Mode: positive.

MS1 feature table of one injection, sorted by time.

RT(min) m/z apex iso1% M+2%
1.06 145.049 1.5e1 - -
1.06 304.152 1.4e1 - -
1.06 156.079 1.2e1 - -
1.07 489.201 6.0e1 - -
1.07 576.111 2.8e1 - -
1.07 163.065 1.3e1 - -
1.07 396.042 5.3e1 - -
1.07 836.124 2.9e1 - -
1.09 115.042 1.7e1 - -
1.09 623.072 1.7e1 - -
1.09 860.143 1.7e1 - -
1.09 558.087 1.5e1 - -
1.09 155.038 1.2e1 - -
1.10 435.020 1.9e1 - -
1.11 134.050 5.2e1 - -
1.11 486.040 1.7e1 - -
1.11 189.045 1.4e1 - -
1.11 110.015 1.0e1 - -
1.12 175.123 4.7e1 - -
1.12 611.067 2.4e1 - -
1.12 264.029 2.2e1 - -
1.12 589.076 1.6e1 - -
1.13 210.941 1.9e1 - -
1.13 601.112 1.2e1 - -
1.14 230.997 5.4e1 - -
1.15 448.185 1.2e1 - -
1.16 476.178 3.0e1 - -
1.16 335.984 2.8e1 - -
1.16 433.025 2.0e1 - -
1.16 836.133 1.1e1 - -
1.16 130.974 1.0e1 - -
1.17 150.062 2.2e1 - -
1.17 205.957 1.2e1 - -
1.18 116.073 1.4e1 - -
1.18 171.023 1.2e1 - -
1.18 476.170 3.1e1 - -
1.18 111.012 1.5e1 - -
1.19 129.021 4.4e1 - -
1.19 157.015 3.2e1 - -
1.19 102.058 2.8e1 - -
1.19 261.052 1.9e1 - -
1.19 106.052 1.0e1 - -
1.20 113.966 1.4e1 - -
1.21 113.032 1.0e1 - -
1.22 589.065 2.4e1 - -
1.22 545.123 1.9e1 - -
1.22 859.112 1.2e1 - -
1.23 143.046 1.2e1 - -
1.25 115.044 1.9e1 - -
1.26 276.001 4.3e1 - -
1.26 110.012 1.1e1 - -
1.27 175.126 2.9e1 - -
1.27 397.046 1.8e1 - -
1.27 440.024 1.1e1 - -
1.28 102.093 1.5e1 - -
1.28 150.058 1.1e1 - -
1.29 495.012 2.4e1 - -
1.29 277.110 4.4e1 - -
1.29 158.965 1.5e1 - -
1.30 665.012 1.0e1 - -
1.31 460.213 4.2e1 - -
1.32 115.041 2.1e1 - -
1.32 738.144 1.4e1 - -
1.33 147.080 4.8e1 - -
1.33 503.219 3.4e1 - -
1.34 364.073 5.7e1 - -
1.34 116.070 1.7e1 - -
1.34 124.043 5.6e1 - -
1.34 744.085 2.9e1 - -
1.34 155.039 1.4e1 - -
1.35 452.019 2.0e1 - -
1.36 139.008 2.8e1 - -
1.36 127.041 2.4e1 - -
1.36 275.022 9.7e0 - -
1.37 451.045 2.3e1 - -
1.38 475.182 1.8e1 - -
1.39 175.123 2.9e1 - -
1.39 134.047 2.4e1 - -
1.39 738.168 1.1e1 - -
1.40 128.955 1.4e1 - -
1.40 104.055 4.3e1 - -
1.40 113.968 1.9e1 - -
1.41 123.061 1.6e1 - -
1.42 102.056 2.1e1 - -
1.42 269.978 2.0e1 - -
1.43 102.093 1.3e1 - -
1.44 433.982 2.6e1 - -
1.44 320.146 1.9e1 - -
1.44 189.047 1.8e1 - -
1.44 116.038 1.1e1 - -
1.45 451.983 2.8e1 - -
1.46 134.048 3.3e1 - -
1.46 601.065 3.0e1 - -
1.46 464.990 2.3e1 - -
1.47 244.999 4.3e1 - -
1.47 113.972 1.6e1 - -
1.47 102.099 1.5e1 - -
1.47 128.956 1.3e1 - -
1.48 335.953 1.8e1 - -
1.48 453.974 1.4e1 - -
1.49 227.024 6.6e1 - -
1.49 308.100 2.4e1 - -
1.50 133.065 5.4e1 - -
1.50 118.088 1.1e1 - -
1.51 431.041 2.7e1 - -
1.51 348.072 1.9e1 - -
1.51 542.077 1.4e1 - -
1.51 459.976 1.0e1 - -
1.51 664.121 3.4e1 - -
1.51 694.938 1.3e1 - -
1.51 187.114 1.0e1 - -
1.52 222.066 5.4e1 - -
1.52 170.025 3.1e1 - -
1.52 123.013 2.1e1 - -
1.52 665.113 1.0e1 - -
1.53 157.019 4.9e1 - -
1.53 452.992 3.2e1 - -
1.53 431.032 2.5e1 - -
1.54 441.992 1.2e1 - -
1.55 133.063 4.0e1 - -
1.55 201.963 2.4e1 - -
1.55 463.966 1.4e1 - -
1.56 263.963 2.6e1 - -
1.56 248.036 2.5e1 - -
1.56 157.015 4.6e1 - -
1.56 589.073 4.1e1 - -
1.56 440.989 3.9e1 - -
1.56 111.014 3.1e1 - -
1.57 287.985 2.1e1 - -
1.57 485.035 1.6e1 - -
1.58 483.011 2.5e1 - -
1.58 102.096 1.7e1 - -
1.60 275.021 5.6e1 - -
1.60 673.169 2.5e1 - -
1.60 476.175 1.1e1 - -
1.61 201.043 5.8e1 - -
1.62 173.050 2.3e1 - -
1.62 130.977 1.2e1 - -
1.62 127.040 3.6e1 - -
1.63 396.053 1.3e1 - -
1.63 115.040 1.2e1 - -
1.64 148.065 3.1e1 - -
1.64 143.960 1.2e1 - -
1.64 128.957 1.0e1 - -
1.66 141.966 5.6e1 - -
1.66 113.969 2.6e1 - -
1.67 397.049 1.3e1 - -
1.69 175.114 2.0e1 - -
1.69 726.098 1.4e1 - -
1.70 675.181 1.8e1 - -
1.70 155.007 1.8e1 - -
1.70 120.069 1.3e1 - -
1.72 114.062 1.0e1 - -
1.72 415.116 1.0e1 - -
1.73 128.952 1.6e1 - -
1.73 130.972 1.5e1 - -
1.73 155.037 1.5e1 - -
1.74 524.212 1.9e1 - -
1.74 256.130 1.7e1 - -
1.74 104.113 1.5e1 - -
1.75 348.078 1.9e1 - -
1.75 102.097 1.9e1 - -
1.75 145.057 1.4e1 - -
1.75 147.077 1.3e1 - -
1.76 148.062 3.3e1 - -
1.76 360.148 2.3e1 - -
1.76 127.045 2.2e1 - -
1.76 102.061 1.2e1 - -
1.78 128.957 1.7e1 - -
1.78 133.062 2.1e1 - -
1.78 169.017 2.0e1 - -
1.79 190.074 4.7e1 - -
1.79 229.160 4.6e1 - -
1.79 148.065 3.6e1 - -
1.79 646.156 2.9e1 - -
1.80 385.090 6.5e1 - -
1.80 102.057 2.1e1 - -
1.80 143.964 1.7e1 - -
1.80 131.053 1.5e1 - -
1.80 106.055 1.5e1 - -
1.81 538.134 6.4e1 - -
1.81 172.062 3.1e1 - -
1.81 130.968 1.8e1 - -
1.81 128.954 1.7e1 - -
1.81 292.035 1.4e1 - -
1.82 344.004 1.4e1 - -
1.83 487.043 1.4e1 - -
1.83 230.164 1.3e1 - -
1.84 245.079 4.9e1 - -
1.84 420.194 2.5e1 - -
1.85 381.079 3.0e1 - -
1.85 417.016 2.6e1 - -
1.86 283.130 1.5e1 - -
1.86 213.131 1.2e1 - -
1.87 667.078 4.4e1 51 -
1.87 409.084 2.8e1 - -
1.87 361.012 2.5e1 - -
1.87 104.110 1.5e1 - -
1.88 166.065 6.5e1 14 -
1.88 119.051 5.0e1 - -
1.88 275.572 3.2e1 - -
1.88 290.985 3.0e1 - -
1.88 486.120 2.0e1 - -
1.89 289.982 6.3e1 - -
1.89 241.160 4.8e1 - -
1.89 219.137 3.0e1 - -
1.89 221.097 5.2e1 - -
1.89 152.062 3.2e1 - -
1.89 410.021 1.1e1 - -
1.90 102.098 1.6e1 - -
1.91 170.049 6.3e1 - -
1.93 142.056 2.8e1 - -
1.94 189.131 1.8e1 - -
1.95 252.082 2.3e1 - -
1.95 130.973 1.9e1 - -
1.95 128.958 1.9e1 - -
1.97 121.069 6.0e1 - -
1.97 615.158 1.8e1 - -
1.97 668.088 1.6e1 - -
1.98 130.977 1.2e1 - -
1.99 241.159 5.4e1 - -
2.00 175.116 1.4e1 - -
2.00 143.961 1.2e1 - -
2.00 113.971 3.4e1 - -
2.01 148.065 1.5e1 - -
2.02 780.315 6.0e1 - -
2.02 116.074 3.3e1 - -
2.04 284.105 3.9e1 - -
2.04 132.386 3.3e1 - -
2.05 258.151 3.1e1 - -
2.05 134.110 1.9e1 - -
2.06 456.204 1.3e1 - -
2.08 155.007 2.2e1 - -
2.08 182.086 1.3e1 - -
2.11 201.133 1.8e1 - -
2.11 128.958 3.3e1 - -
2.12 346.124 5.0e1 - -
2.12 185.990 1.3e1 - -
2.13 374.105 5.7e1 - -
2.15 422.121 6.0e1 - -
2.15 151.044 1.4e1 - -
2.16 478.107 5.4e1 - -
2.16 203.145 2.2e1 - -
2.16 423.130 2.1e1 - -
2.16 369.057 1.2e1 - -
2.16 201.015 1.1e1 - -
2.17 155.009 2.8e1 - -
2.17 366.147 2.0e1 - -
2.19 110.017 1.5e1 - -
2.20 203.088 6.4e1 - -
2.23 179.075 1.9e1 - -
2.23 150.061 1.3e1 - -
2.23 143.963 1.3e1 - -
2.24 166.084 1.0e1 - -
2.26 201.128 9.7e0 - -
2.27 335.138 4.9e1 - -
2.27 296.123 2.8e1 - -
2.27 151.094 2.8e1 - -
2.28 201.009 1.5e1 - -
2.28 130.055 1.3e1 - -
2.29 538.139 5.3e1 - -
2.29 130.973 2.5e1 - -
2.29 307.091 1.2e1 - -
2.29 166.093 1.2e1 - -
2.31 347.200 1.9e1 - -
2.32 189.126 5.3e1 - -
2.32 132.102 1.5e1 - -
2.33 388.226 6.1e1 - -
2.33 356.032 1.0e1 - -
2.33 186.960 2.0e1 - -
2.33 611.256 1.9e1 - -
2.34 283.134 4.1e1 - -
2.34 286.147 3.6e1 - -
2.34 405.075 2.6e1 - -
2.35 405.195 1.1e1 - -
2.36 169.051 4.8e1 18 -
2.36 271.082 3.8e1 - -
2.36 215.145 2.6e1 - -
2.36 111.025 2.0e1 - -
2.36 297.113 1.5e1 - -
2.36 554.975 1.5e1 - -
2.36 120.085 1.4e1 - -
2.36 397.203 1.1e1 - -
2.36 356.024 1.0e1 - -
2.37 314.184 4.6e1 - -
2.37 215.061 1.1e1 - -
2.38 102.096 2.5e1 - -
2.39 128.957 4.0e1 - -
2.40 102.094 2.5e1 - -
2.41 305.133 6.1e1 - -
2.41 121.090 2.9e1 - -
2.41 300.171 1.9e1 - -
2.42 336.057 6.3e1 - -
2.42 158.966 5.7e1 - -
2.42 112.015 9.9e0 - -
2.43 185.988 1.3e1 - -
2.43 103.081 1.1e1 - -
2.43 114.972 9.7e0 - -
2.44 166.096 1.1e1 - -
2.44 138.059 2.6e1 - -
2.46 138.055 2.4e1 - -
2.46 554.963 1.6e1 - -
2.46 555.210 1.3e1 - -
2.47 100.511 1.1e1 - -
2.48 115.967 1.4e1 - -
2.48 145.931 1.1e1 - -
2.48 348.184 1.0e1 - -
2.50 476.229 1.3e1 - -
2.53 365.183 1.2e1 - -
2.54 107.052 3.1e1 - -
2.55 182.987 1.6e1 - -
2.55 745.374 5.3e1 - -
2.55 120.352 3.0e1 - -
2.59 395.137 3.1e1 - -
2.59 135.068 1.2e1 - -
2.60 113.966 6.2e1 15 -
2.60 186.966 1.9e1 - -
2.60 158.965 5.5e1 - -
2.60 143.964 1.7e1 - -
2.61 221.086 3.0e1 - -
2.61 504.248 2.1e1 - -
2.61 156.014 9.6e0 - -
2.62 404.212 1.6e1 - -
2.63 137.025 2.1e1 - -
2.64 201.015 1.5e1 - -
2.65 155.038 3.9e1 - -
2.65 115.966 1.3e1 - -
2.66 195.124 3.5e1 - -
2.68 433.202 4.2e1 - -
2.70 221.124 6.2e1 - -
2.70 184.098 1.5e1 - -
2.71 201.010 1.7e1 - -
2.72 494.230 1.7e1 - -
2.73 173.125 2.1e1 - -
2.73 290.167 1.9e1 - -
2.75 166.091 1.4e1 - -
2.76 171.032 2.1e1 - -
2.76 116.077 1.0e1 - -
2.77 169.984 1.1e1 - -
2.77 111.982 1.4e1 - -
2.78 516.234 4.9e1 37 -
2.79 128.955 4.2e1 - -
2.79 158.085 1.8e1 - -
2.81 185.990 1.9e1 - -
2.82 155.005 3.9e1 - -
2.84 139.963 1.0e1 - -
2.85 143.958 1.2e1 - -
2.86 132.100 2.8e1 - -
2.87 132.105 3.3e1 - -
2.87 130.967 3.2e1 - -
2.87 186.962 2.6e1 - -
2.88 363.174 2.1e1 - -
2.89 218.122 2.0e1 - -
2.89 184.987 1.0e1 - -
2.91 147.044 1.2e1 - -
2.93 135.103 6.0e1 - -
2.93 100.508 1.0e1 - -
2.94 229.161 3.5e1 - -
2.95 127.042 1.9e1 - -
2.95 513.064 1.7e1 - -
2.95 393.011 1.4e1 - -
2.96 435.151 5.0e1 - -
2.96 235.060 3.5e1 - -
2.97 111.024 2.2e1 - -
2.98 182.981 2.2e1 - -
2.99 130.971 4.1e1 - -
3.01 158.965 6.0e1 - -
3.01 143.964 1.1e1 - -
3.02 102.094 2.9e1 - -
3.02 186.965 2.4e1 - -
3.02 110.018 1.0e1 - -
3.03 128.954 3.9e1 - -
3.03 142.973 1.0e1 - -
3.04 314.099 1.3e1 - -
3.04 300.101 1.1e1 - -
3.06 206.051 4.8e1 - -
3.06 490.181 3.6e1 - -
3.06 111.022 2.8e1 - -
3.06 111.987 1.1e1 - -
3.08 231.176 5.9e1 - -
3.10 158.969 5.9e1 - -
3.10 147.047 2.3e1 - -
3.11 280.135 2.1e1 - -
3.11 132.102 1.3e1 - -
3.11 100.512 9.8e0 - -
3.12 491.177 1.3e1 - -
3.13 110.025 1.1e1 - -
3.13 114.973 1.0e1 - -
3.14 128.958 4.5e1 - -
3.15 110.021 1.1e1 - -
3.15 159.973 1.0e1 - -
3.15 112.017 1.2e1 - -
3.17 169.987 1.5e1 - -
3.19 261.150 3.3e1 - -
3.20 190.083 5.1e1 - -
3.21 159.096 4.2e1 - -
3.21 407.141 2.1e1 - -
3.22 830.118 5.8e1 - -
3.22 140.053 5.1e1 - -
3.22 427.079 4.3e1 - -
